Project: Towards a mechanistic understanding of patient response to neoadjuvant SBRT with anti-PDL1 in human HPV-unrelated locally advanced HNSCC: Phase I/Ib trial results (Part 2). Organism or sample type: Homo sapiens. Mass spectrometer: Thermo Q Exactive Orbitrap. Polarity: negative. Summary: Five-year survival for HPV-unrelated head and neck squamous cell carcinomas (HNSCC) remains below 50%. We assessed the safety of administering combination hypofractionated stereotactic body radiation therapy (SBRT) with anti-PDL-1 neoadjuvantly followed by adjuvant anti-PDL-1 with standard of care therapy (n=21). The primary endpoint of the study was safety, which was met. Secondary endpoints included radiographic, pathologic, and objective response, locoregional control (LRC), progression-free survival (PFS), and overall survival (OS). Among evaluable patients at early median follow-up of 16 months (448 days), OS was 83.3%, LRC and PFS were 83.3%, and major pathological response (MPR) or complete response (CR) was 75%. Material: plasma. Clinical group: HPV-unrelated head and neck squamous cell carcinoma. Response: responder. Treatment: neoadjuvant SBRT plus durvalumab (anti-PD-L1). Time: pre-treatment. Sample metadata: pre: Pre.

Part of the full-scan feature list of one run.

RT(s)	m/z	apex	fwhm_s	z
193	176.093	2.7e4	5	-
193	278.116	2.6e4	3	-
194	166.040	2.6e4	8	-
195	212.021	2.2e4	2	-
195	191.093	2.2e4	5	-
195	181.039	3.9e4	39	-
195	230.068	3.3e4	37	-
195	279.075	2.4e4	5	-
195	175.037	2.3e4	6	-
195	174.005	2.0e4	3	-
195	534.409	3.7e4	13	-
195	172.014	2.7e4	6	-
195	205.026	2.3e4	2	-
196	187.073	7.9e4	46	-
196	174.030	5.6e4	37	-
196	103.013	5.1e4	18	-
196	276.100	2.7e4	12	-
196	268.095	2.2e4	3	-
196	269.248	1.7e5	3	1
196	199.073	1.4e5	45	-
196	214.073	8.5e4	45	-
196	185.033	7.6e4	45	-
196	159.054	4.8e4	39	-
196	210.065	4.0e4	37	-
196	213.041	3.1e4	20	-
196	198.061	3.0e4	7	-
196	113.034	3.0e4	9	-
196	189.060	2.5e4	6	-
196	199.045	2.4e4	6	-
196	136.998	2.3e4	5	-
196	276.064	2.2e4	3	-
196	240.053	2.1e4	3	-
197	146.018	4.7e4	46	-
197	212.045	4.7e4	37	-
197	183.050	4.6e4	37	-
197	164.033	4.4e4	39	-
197	198.065	2.8e4	11	-
197	124.027	2.6e4	3	-
197	147.049	2.2e4	7	-
198	199.062	5.8e4	46	-
198	173.065	5.6e4	38	-
198	157.038	4.5e4	39	-
198	365.218	2.9e4	6	-
198	108.032	2.0e4	2	-
198	143.043	2.0e4	3	-
198	185.082	8.3e4	46	-
198	148.038	7.5e4	39	-
198	169.034	3.8e4	43	-
198	174.049	3.7e4	6	-
198	253.809	3.4e4	38	-
198	231.042	2.7e4	3	-
198	175.049	2.4e4	7	-
199	425.364	5.7e4	1	-
199	279.075	2.4e4	6	-
200	129.032	1.4e5	44	-
200	210.041	9.3e4	37	-
200	222.042	5.2e4	33	-
200	149.034	3.8e4	43	-
200	157.027	3.7e4	12	-
200	104.000	2.9e4	6	-
200	210.061	2.5e4	6	-
200	156.019	6.3e4	43	-
200	147.006	3.4e4	46	-
200	94.028	2.7e4	26	-
201	154.027	1.7e5	35	-
201	169.015	1.4e5	40	-
201	210.078	1.3e5	46	-
201	236.069	1.1e5	39	-
201	222.053	1.1e5	39	-
201	208.062	1.1e5	38	-
201	234.053	7.8e4	40	-
201	158.022	7.6e4	40	-
201	158.059	7.0e4	43	-
201	224.057	6.5e4	37	-
201	156.038	6.3e4	34	-
201	208.037	6.3e4	43	-
201	196.050	5.9e4	39	-
201	241.084	5.8e4	35	-
201	135.038	5.7e4	35	-
201	153.020	4.9e4	40	-
201	209.021	4.9e4	39	-
201	157.034	4.9e4	37	-
201	266.080	4.8e4	33	-
201	195.067	4.7e4	38	-
201	195.030	4.0e4	42	-
201	250.048	4.0e4	47	-
201	199.025	4.0e4	45	-
201	92.013	3.7e4	26	-
201	275.080	3.5e4	37	-
201	117.032	3.4e4	40	-
201	232.037	3.3e4	35	-
201	185.070	3.3e4	46	-
201	243.100	3.3e4	1	-
201	249.064	3.2e4	38	-
201	186.053	3.1e4	21	-
201	152.009	2.8e4	10	-
201	116.011	2.7e4	3	-
201	173.029	2.6e4	5	-
201	212.021	2.6e4	5	-
201	136.998	2.5e4	8	-
201	114.018	2.3e4	13	-
201	236.032	2.3e4	8	-
201	120.032	2.3e4	3	-
201	201.060	2.2e4	3	-
201	166.025	2.2e4	3	-
201	223.073	1.7e5	46	-
201	224.068	9.1e4	39	-
201	175.044	4.9e4	28	-
201	246.053	4.9e4	36	-
201	208.026	4.8e4	17	-
201	261.064	4.3e4	27	-
201	176.046	4.3e4	47	-
201	182.034	3.6e4	30	-
201	253.084	3.6e4	45	-
201	168.019	3.3e4	31	-
201	278.080	3.2e4	12	-
201	236.057	3.1e4	32	-
201	251.080	3.1e4	7	-
201	173.070	3.0e4	9	-
201	188.045	2.9e4	31	-
201	247.048	2.8e4	6	-
201	194.021	2.8e4	14	-
201	199.081	2.6e4	4	-
201	166.040	2.6e4	6	-
201	168.056	2.2e4	3	-
202	172.070	3.6e4	3	-
202	193.039	4.0e4	39	-
202	193.051	3.2e4	25	-
202	255.063	3.1e4	21	-
202	104.000	3.0e4	3	-
202	189.060	2.6e4	3	-
202	175.049	2.5e4	3	-
203	162.053	3.6e4	20	-
203	88.005	2.5e4	3	-
203	200.045	2.0e4	3	-
204	295.264	7.1e4	3	-
204	158.911	3.2e4	24	-
204	256.236	2.2e4	3	-
205	325.184	3.3e4	24	-
205	228.064	2.7e4	12	-
205	159.938	2.5e4	3	-
205	205.026	2.4e4	7	-
205	141.030	2.1e4	6	-
205	162.017	3.2e4	7	-
205	226.061	2.8e4	25	-
205	180.018	1.9e4	2	-
206	122.022	2.4e4	7	-
206	194.046	1.6e5	40	-
206	119.047	1.2e5	45	-
206	206.046	7.7e4	37	-
206	94.040	7.3e4	47	-
206	205.072	7.1e4	4	-
206	170.022	5.4e4	38	-
206	201.041	5.3e4	43	-
206	262.085	4.9e4	41	-
206	121.059	4.2e4	51	-
206	149.022	3.7e4	37	-
206	126.008	3.6e4	35	-
206	124.027	3.3e4	12	-
206	172.014	3.0e4	4	-
206	188.033	3.0e4	11	-
206	197.070	2.4e4	7	-
206	197.046	9.6e4	38	-
206	239.068	8.1e4	44	-
206	118.014	6.3e4	47	-
206	158.071	5.5e4	47	-
206	145.998	4.2e4	35	-
206	100.003	3.9e4	24	-
206	197.065	3.9e4	37	-
206	134.046	3.6e4	45	-
206	249.053	3.6e4	38	-
206	196.038	3.2e4	27	-
206	198.029	3.0e4	18	-
206	192.052	2.7e4	12	-
206	170.071	2.7e4	10	-
206	214.092	2.2e4	3	-
208	104.000	2.9e4	3	-
208	225.089	1.8e5	46	-
208	79.029	1.7e5	39	-
208	181.051	1.7e5	37	-
208	185.057	1.6e5	43	-
208	148.025	1.6e5	39	-
208	183.030	1.5e5	47	-
208	114.008	1.4e5	17	-
208	221.058	1.4e5	39	-
208	146.071	1.4e5	47	-
208	225.052	1.4e5	43	-
208	155.023	1.4e5	43	-
208	171.041	1.4e5	39	-
208	165.041	1.3e5	44	-
208	160.038	1.2e5	39	-
208	183.067	1.2e5	46	-
208	252.100	1.2e5	34	-
208	237.089	1.2e5	43	-
208	128.024	1.2e5	30	-
208	96.008	1.2e5	46	-
208	202.073	1.1e5	46	-
208	211.037	1.1e5	39	-
208	132.006	1.1e5	39	-
208	183.054	1.0e5	41	-
208	129.019	9.9e4	39	-
208	173.033	9.6e4	37	-
208	204.052	9.3e4	39	-
208	169.026	9.0e4	44	-
208	212.093	8.9e4	46	-
208	235.073	8.6e4	40	-
208	215.068	7.7e4	44	-
208	154.040	7.4e4	38	-
208	239.105	7.4e4	39	-
208	173.057	7.1e4	46	-
208	123.038	7.0e4	46	-
208	214.036	6.9e4	40	-
208	176.020	6.8e4	6	-
208	252.064	6.5e4	44	-
208	172.051	6.4e4	47	-
208	212.068	6.0e4	38	-
208	185.021	5.8e4	35	-
208	127.016	5.4e4	6	-
208	93.044	5.3e4	35	-
208	180.040	5.2e4	16	-
208	226.073	5.1e4	38	-
208	222.078	5.1e4	35	-
208	191.057	5.0e4	46	-
208	219.042	4.9e4	39	-
208	152.045	4.9e4	40	-
208	266.116	4.7e4	38	-
208	249.089	4.6e4	17	-
208	179.023	4.6e4	25	-
208	251.105	4.6e4	45	-
208	194.034	4.4e4	39	-
208	203.057	4.4e4	35	-
208	226.048	4.2e4	40	-
208	195.054	4.2e4	39	-
208	147.043	3.8e4	43	-
208	243.100	3.8e4	21	-
208	278.116	3.7e4	15	-
208	91.005	3.4e4	9	-
208	215.104	3.2e4	15	-
208	113.034	3.1e4	19	-
208	176.093	2.9e4	6	-
208	265.148	2.8e4	9	-
208	137.009	2.8e4	7	-
208	174.005	2.6e4	13	-
208	114.018	2.6e4	5	-
208	238.073	2.6e4	5	-
208	268.095	2.5e4	4	-
208	168.056	2.3e4	1	-
208	191.093	2.3e4	6	-
209	105.027	3.6e4	48	-
209	88.005	2.4e4	3	-
209	278.080	2.4e4	4	-
209	83.000	2.0e4	3	-
209	214.060	1.9e4	4	-
209	240.052	2.1e4	3	-
209	367.261	3.1e4	15	-
209	179.020	2.5e4	4	-
209	172.034	2.1e4	4	-
211	212.057	1.4e5	45	-
211	193.026	9.7e4	40	-
211	248.069	7.3e4	40	-
211	220.062	4.2e4	37	-
211	205.026	2.7e4	3	-
211	203.068	2.4e4	12	-
211	279.075	2.2e4	3	-
211	235.049	2.1e4	3	-
211	157.027	3.3e4	5	-
212	237.064	1.7e4	3	-
212	228.100	2.6e4	4	-
212	136.998	1.9e4	3	-
213	289.095	2.1e4	1	-
214	365.264	8.7e4	13	-
214	108.055	8.6e4	47	-
214	509.361	5.3e4	13	1
214	534.409	3.4e4	8	-
214	122.054	2.6e4	7	-
214	91.005	2.5e4	7	-
214	173.070	2.5e4	5	-
214	134.058	1.4e5	39	-
214	156.056	1.2e5	46	-
214	134.071	9.2e4	54	-
214	188.093	7.8e4	47	-
214	179.056	5.4e4	47	-
214	92.032	4.0e4	40	-
214	840.576	3.6e4	17	-
214	170.071	2.8e4	14	-
214	293.127	2.7e4	4	-
215	199.081	2.5e4	6	-
215	191.093	2.4e4	4	-
215	826.561	2.0e4	4	-
215	173.082	1.3e5	53	-
215	593.479	5.8e4	3	-
215	160.910	2.9e4	27	-
215	844.605	2.4e4	4	-
215	187.098	2.1e4	3	-
215	305.127	2.0e4	2	-
215	159.049	4.6e4	43	-
216	227.104	6.5e4	39	-
216	229.084	5.5e4	38	-
216	240.100	4.6e4	46	-
216	197.082	4.1e4	38	-
216	279.111	4.0e4	17	-
216	277.095	3.2e4	47	-
216	214.109	2.5e4	3	-
216	291.111	2.5e4	16	-
216	174.005	2.5e4	3	-
216	238.073	2.1e4	2	-
216	200.093	1.1e5	47	-
216	174.077	9.4e4	51	-
216	148.062	8.5e4	38	-
216	105.044	1.7e5	51	-
216	67.029	1.0e5	44	-
216	96.055	9.6e4	59	-
216	137.022	4.7e4	37	-
216	141.029	3.6e4	3	-
216	122.071	2.9e4	4	-
217	84.008	7.2e4	47	-
217	81.044	5.7e4	51	-
217	75.007	5.6e4	7	-
217	82.028	1.6e5	53	-
217	135.019	1.1e5	46	-
217	80.024	1.0e5	44	-
217	121.003	9.3e4	35	-
217	115.029	8.7e4	39	-
217	176.057	8.1e4	46	-
217	125.034	6.6e4	51	-
217	119.043	5.4e4	47	-
217	96.031	3.7e4	47	-
217	255.064	3.2e4	8	-
217	104.000	3.0e4	3	-
217	122.022	3.0e4	7	-
217	114.018	2.9e4	6	-
217	174.017	2.9e4	25	-
217	127.016	2.8e4	6	-
217	135.066	9.2e4	48	-
217	203.068	2.6e4	4	-
218	365.218	3.2e4	10	-
218	207.042	1.7e5	39	-
218	196.026	9.9e4	39	-
218	233.058	5.7e4	37	-
218	171.018	4.9e4	35	-
218	251.069	4.7e4	47	-
218	264.064	4.7e4	39	-
218	132.043	4.5e4	42	-
218	263.080	4.3e4	35	-
218	260.069	4.2e4	39	-
218	534.409	3.5e4	9	-
218	198.065	3.4e4	8	-
218	276.100	3.0e4	22	-
218	192.052	3.0e4	10	-
218	844.606	2.9e4	3	-
218	228.063	2.9e4	5	-
218	188.046	2.9e4	14	-
218	236.057	2.9e4	9	-
218	194.021	2.4e4	6	-
218	238.073	2.4e4	4	-
218	214.048	2.1e4	3	-
219	237.053	8.1e4	37	-
219	185.065	4.7e4	45	-
219	208.050	4.1e4	32	-
219	232.037	2.9e4	4	-
219	162.017	2.8e4	13	-
219	168.019	2.6e4	4	-
219	256.236	2.5e4	2	-
219	274.085	2.4e4	2	-
219	174.066	3.7e4	32	-
219	268.095	2.4e4	9	-
219	238.084	8.9e4	46	-
219	210.053	7.5e4	39	-
219	201.089	5.5e4	43	-
219	204.088	3.8e4	38	-
219	157.027	3.5e4	7	-
219	196.038	3.3e4	8	-
219	164.057	2.7e4	9	-
219	212.021	2.4e4	4	-
219	236.032	2.3e4	3	-
219	172.015	1.8e4	3	-
220	240.064	6.2e4	35	-
220	226.084	5.6e4	39	-
220	176.093	2.1e4	7	-
220	189.077	7.5e4	51	-
220	162.066	7.1e4	53	-
220	159.041	4.5e4	37	-
220	135.055	3.8e4	46	-
220	149.082	3.6e4	24	-
220	188.033	3.1e4	3	-
220	199.081	2.8e4	3	-
220	278.080	2.3e4	4	-
220	165.020	1.0e5	37	-
220	192.031	9.6e4	37	-
220	181.026	8.4e4	39	-
220	144.039	7.8e4	39	-
220	170.035	6.4e4	33	-
220	228.052	4.8e4	35	-
220	143.024	4.5e4	40	-
220	135.042	4.2e4	50	-
220	134.022	4.1e4	46	-
220	147.019	4.0e4	45	-
220	198.061	3.9e4	24	-
220	226.036	3.7e4	39	-
220	209.046	3.6e4	26	-
